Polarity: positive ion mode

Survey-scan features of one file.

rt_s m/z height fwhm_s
188 155.000 2.1e1 5
189 113.968 4.6e1 41
189 158.010 1.2e1 5
190 288.192 2.0e1 4
190 130.050 1.2e1 4
190 155.003 2.0e1 3
190 116.076 1.6e1 2
191 223.112 3.5e1 2
191 128.957 2.9e1 5
192 146.063 3.9e1 3
192 263.150 3.3e1 2
192 321.166 2.6e1 4
194 787.178 3.5e1 2
194 177.056 2.9e1 2
194 597.159 1.9e1 3
194 309.170 1.8e1 3
195 743.205 2.9e1 4
195 186.956 1.6e1 9
195 102.093 2.1e1 18
197 743.222 2.6e1 4
197 155.005 2.1e1 6
197 362.187 1.2e1 2
198 374.230 3.4e1 3
198 185.993 9.6e0 4
198 773.205 1.8e1 2
199 171.067 4.8e1 3
199 513.055 3.1e1 2
199 169.050 1.7e1 3
199 384.107 1.0e1 5
200 128.956 2.4e1 5
200 460.255 1.0e1 3
202 145.090 3.2e1 3
204 551.923 5.2e1 3
204 743.213 2.8e1 6
204 552.593 2.2e1 3
204 182.991 1.1e1 5
204 158.964 4.7e1 34
204 128.954 2.7e1 9
205 141.965 5.6e1 4
205 341.145 3.1e1 4
205 177.057 1.1e1 3
208 120.050 1.7e1 3
208 447.243 1.0e1 4
208 788.246 4.6e1 3
208 197.087 4.5e1 3
208 158.005 9.5e0 4
209 441.152 1.1e1 6
210 374.229 1.9e1 5
211 433.228 3.5e1 3
212 259.112 3.0e1 5
213 342.183 4.8e1 2
213 236.101 4.2e1 4
213 487.240 1.1e1 3
214 127.082 3.9e1 3
214 595.295 3.4e1 3
214 102.093 2.0e1 11
214 530.008 1.1e1 4
214 158.003 1.0e1 3
214 111.021 2.2e1 9
214 530.265 1.2e1 6
215 293.121 6.1e1 4
215 295.132 6.2e1 3
215 245.191 2.0e1 2
216 581.729 3.0e1 3
216 681.077 2.9e1 4
216 680.075 2.4e1 4
216 724.048 2.3e1 3
216 595.136 2.3e1 5
216 318.041 1.9e1 2
217 597.144 4.5e1 4
217 603.129 3.9e1 4
217 1273.215 1.3e1 3
217 111.025 1.1e1 4
218 130.163 2.6e1 4
219 130.160 2.9e1 4
219 727.200 5.5e1 3
219 130.967 2.4e1 6
219 369.124 1.9e1 6
220 145.931 1.1e1 4
222 655.187 5.5e1 4
222 302.209 1.2e1 5
222 757.207 1.1e1 4
223 437.199 6.2e1 4
223 655.179 4.1e1 4
223 158.010 1.0e1 5
224 111.021 2.3e1 6
224 158.005 1.1e1 7
225 201.013 1.1e1 3
225 158.965 5.0e1 4
225 407.177 1.9e1 5
225 667.851 1.8e1 3
226 407.170 1.9e1 4
226 596.161 6.1e1 6
226 391.203 1.4e1 3
227 603.133 5.2e1 8
227 607.599 3.9e1 7
227 681.075 4.2e1 5
227 1796.372 3.2e1 3
227 600.106 1.7e1 6
228 582.372 5.7e1 3
228 1739.410 4.8e1 4
228 1164.290 4.2e1 3
228 1773.413 3.5e1 3
228 1183.262 3.1e1 3
228 1193.278 2.8e1 3
228 1185.245 1.3e1 5
228 583.866 5.1e1 5
228 609.111 3.2e1 3
228 1774.444 3.0e1 6
228 683.084 1.6e1 4
229 128.951 1.7e1 4
229 609.098 2.8e1 5
230 177.062 2.6e1 4
231 634.064 6.1e1 8
231 113.969 2.8e1 6
231 338.546 2.3e1 7
231 1794.306 1.9e1 2
231 632.087 1.0e1 4
231 635.079 3.9e1 8
231 988.323 2.4e1 3
231 1184.247 1.6e1 6
232 189.129 2.8e1 2
232 599.615 2.1e1 3
232 349.148 1.6e1 3
233 587.141 3.5e1 3
233 341.144 3.2e1 4
233 377.151 2.1e1 3
234 723.090 5.5e1 2
234 102.093 1.9e1 11
234 757.198 3.3e1 3
235 667.082 4.2e1 3
235 1276.228 5.3e1 2
235 447.096 5.1e1 3
235 612.899 4.2e1 5
235 1834.456 3.8e1 2
235 1885.373 2.8e1 3
236 649.115 3.6e1 5
236 333.045 2.0e1 5
236 617.706 1.0e1 3
236 633.137 4.2e1 4
236 675.787 1.1e1 2
238 589.341 1.4e1 5
238 177.057 3.6e1 5
238 349.141 1.6e1 5
239 292.180 1.9e1 2
239 432.007 1.4e1 3
240 128.955 2.4e1 5
240 130.971 2.4e1 5
241 186.964 1.3e1 8
242 102.095 1.6e1 5
243 587.144 4.8e1 3
243 417.240 1.7e1 3
243 1977.022 5.2e1 2
243 1748.360 4.1e1 3
244 452.231 3.7e1 3
244 619.089 2.7e1 4
244 708.062 2.3e1 4
244 1521.268 4.5e1 2
245 435.018 1.6e1 3
245 678.135 4.2e1 2
245 1633.292 1.2e1 4
246 293.068 3.8e1 3
246 613.165 3.1e1 7
247 130.968 2.1e1 4
247 151.042 5.9e1 2
247 447.092 4.2e1 3
247 581.150 4.1e1 4
247 481.100 3.2e1 2
247 840.089 2.9e1 3
247 169.051 2.5e1 3
248 1066.161 1.6e1 5
248 159.104 6.0e1 3
248 640.264 1.5e1 5
248 225.148 1.5e1 4
249 691.322 3.0e1 4
249 141.056 2.7e1 2
249 128.957 1.9e1 6
249 112.018 9.2e0 6
249 603.114 4.1e1 2
249 330.556 2.2e1 4
249 653.205 2.1e1 3
249 591.621 2.0e1 4
249 1748.376 2.0e1 3
249 374.173 1.2e1 4
250 956.144 3.0e1 3
250 664.070 3.9e1 4
250 958.131 1.0e1 3
251 111.022 1.8e1 7
251 102.091 1.9e1 5
251 586.291 1.3e1 3
252 331.164 2.3e1 2
253 757.219 5.3e1 6
253 459.270 1.4e1 4
254 177.057 3.1e1 4
254 610.269 4.9e1 3
254 612.161 3.8e1 9
254 130.968 1.9e1 4
255 102.095 2.5e1 5
255 592.254 1.8e1 5
255 168.072 2.9e1 3
255 169.054 1.9e1 3
256 643.167 1.3e1 6
256 185.988 1.0e1 5
256 690.114 1.6e1 4
257 151.043 1.2e1 7
257 633.120 4.4e1 4
258 325.039 1.6e1 5
258 537.238 1.4e1 3
258 529.054 2.3e1 5
259 338.096 4.6e1 3
259 787.226 3.7e1 4
260 155.009 1.9e1 4
260 111.987 1.2e1 4
261 158.966 4.5e1 16
261 113.968 4.2e1 16
261 111.020 1.9e1 12
261 593.162 5.3e1 6
261 126.097 1.8e1 3
261 608.949 1.1e1 5
262 113.970 3.7e1 4
262 110.020 1.3e1 4
262 779.183 5.1e1 2
262 798.132 2.4e1 2
262 186.955 1.4e1 5
263 795.146 2.3e1 3
263 202.094 3.1e1 2
264 1381.362 5.7e1 2
265 841.120 5.1e1 5
265 628.952 4.5e1 4
265 1464.289 3.7e1 3
265 791.925 3.2e1 4
265 663.143 2.4e1 4
265 651.617 2.2e1 4
265 683.086 1.4e1 4
265 624.155 4.0e1 4
265 647.171 4.0e1 3
265 340.059 1.7e1 4
265 1271.314 1.5e1 3
265 1433.304 1.1e1 3
266 785.188 5.7e1 2
266 753.026 1.8e1 4
266 768.087 1.5e1 3
267 155.035 2.6e1 4
267 804.435 5.5e1 3
267 130.969 2.2e1 3
268 249.119 5.2e1 3
268 433.137 1.1e1 4
268 570.118 3.1e1 4
268 820.230 9.3e0 3
269 612.167 3.5e1 3
269 737.085 6.2e1 4
269 736.738 5.3e1 3
269 497.219 3.3e1 4
269 158.006 1.3e1 3
270 496.211 4.8e1 5
270 484.245 4.6e1 3
270 600.290 9.8e0 3
271 654.134 3.2e1 4
271 141.963 5.7e1 12
271 158.965 4.9e1 10
271 613.150 1.3e1 3
272 128.954 2.9e1 8
272 580.181 2.7e1 5
272 211.099 2.7e1 4
273 113.970 4.1e1 7
274 439.112 2.4e1 3
274 497.226 2.1e1 2
275 610.196 2.1e1 4
275 113.967 4.5e1 19
275 302.211 4.5e1 3
275 789.204 3.8e1 6
275 111.021 3.1e1 20
276 577.155 6.0e1 10
276 111.988 1.2e1 5
277 356.235 5.3e1 3
278 163.135 6.0e1 3
278 374.138 1.3e1 3
279 233.088 6.1e1 4
279 544.093 1.1e1 4
279 358.147 5.6e1 3
280 543.192 3.9e1 3
280 137.060 3.5e1 4
281 540.245 6.1e1 2
281 165.058 2.9e1 3
281 100.510 1.0e1 9
282 579.167 2.9e1 3
282 576.134 2.0e1 3
282 182.988 1.4e1 4
282 852.293 1.0e1 3
282 155.009 2.4e1 5
282 584.236 2.3e1 5
282 585.227 1.2e1 4
283 141.962 6.0e1 6
283 112.018 1.1e1 5
284 950.127 5.3e1 3
284 544.058 4.3e1 4
284 447.094 3.0e1 3
284 102.094 1.7e1 7
284 201.009 1.0e1 5
285 656.195 5.7e1 4
285 657.183 2.1e1 5
285 141.965 5.6e1 3
285 699.057 1.7e1 7
286 957.238 2.0e1 2
286 128.957 2.9e1 7
286 788.229 1.7e1 4
287 596.170 3.7e1 4
287 789.222 1.5e1 8
287 698.733 1.1e1 4
287 578.175 3.2e1 7
287 355.120 1.2e1 4
288 787.202 3.6e1 5
288 677.192 2.7e1 3
288 155.004 2.1e1 5
288 186.962 2.0e1 7
288 102.098 1.7e1 3
289 225.081 3.3e1 4
289 111.988 1.4e1 7
289 110.022 1.1e1 3
290 854.125 5.6e1 4
290 833.222 3.8e1 3
290 102.095 2.4e1 5
290 829.157 2.0e1 4
291 195.066 2.4e1 4
291 783.161 1.9e1 5
291 1294.348 1.8e1 2
291 1627.350 1.4e1 4
291 1511.419 3.4e1 3
291 813.180 2.8e1 2
292 1595.324 4.3e1 4
292 816.207 2.4e1 4
292 1599.347 1.0e1 4
292 771.626 3.4e1 5
292 1564.332 2.6e1 4
292 809.155 2.2e1 4
293 793.201 4.8e1 4
293 798.168 3.4e1 4
293 778.238 1.5e1 3
293 827.119 2.7e1 4
293 413.573 1.3e1 4
293 790.682 1.0e1 4
294 626.168 2.8e1 4
294 201.019 1.1e1 5
294 115.971 1.0e1 3
295 158.966 5.8e1 17
295 607.170 2.7e1 6
295 339.081 1.4e1 7
296 128.955 2.6e1 10
296 596.284 2.1e1 3
296 225.080 4.8e1 3
296 789.172 2.1e1 4
296 102.092 1.8e1 6
296 285.170 1.0e1 4
297 158.009 1.2e1 3
298 495.140 6.0e1 4
298 804.238 1.2e1 6
298 110.019 1.1e1 11
298 495.129 5.1e1 4
298 467.044 1.4e1 3
299 112.018 1.8e1 4
300 158.965 5.8e1 5
301 189.094 4.6e1 3
301 624.275 4.4e1 5
301 209.161 4.8e1 4
301 649.253 3.3e1 3
301 511.235 2.4e1 3
301 531.156 1.7e1 5
301 534.213 1.6e1 5
302 638.179 4.7e1 3
302 569.821 4.7e1 5
302 493.140 5.1e1 3
302 155.005 2.0e1 5
302 237.113 2.0e1 4
304 596.273 3.0e1 5
304 516.318 1.9e1 3
304 115.964 1.5e1 8
304 201.011 1.2e1 12
305 347.080 5.9e1 3
305 509.133 5.8e1 4
305 401.169 3.4e1 4
306 425.208 3.8e1 3
306 456.246 2.6e1 3
307 318.029 3.0e1 4
307 351.076 2.8e1 6
307 177.055 2.4e1 4
307 875.273 1.5e1 4
308 551.184 3.7e1 4
309 771.691 1.4e1 6
309 393.207 2.6e1 5
310 336.190 3.9e1 4
310 718.326 1.6e1 4
310 825.129 1.2e1 5
311 655.192 5.5e1 6
311 336.197 3.2e1 4
311 593.135 1.1e1 4
312 155.007 1.9e1 4
313 128.953 3.2e1 9
313 417.263 1.2e1 3
313 191.146 5.5e1 4
313 594.262 3.9e1 4
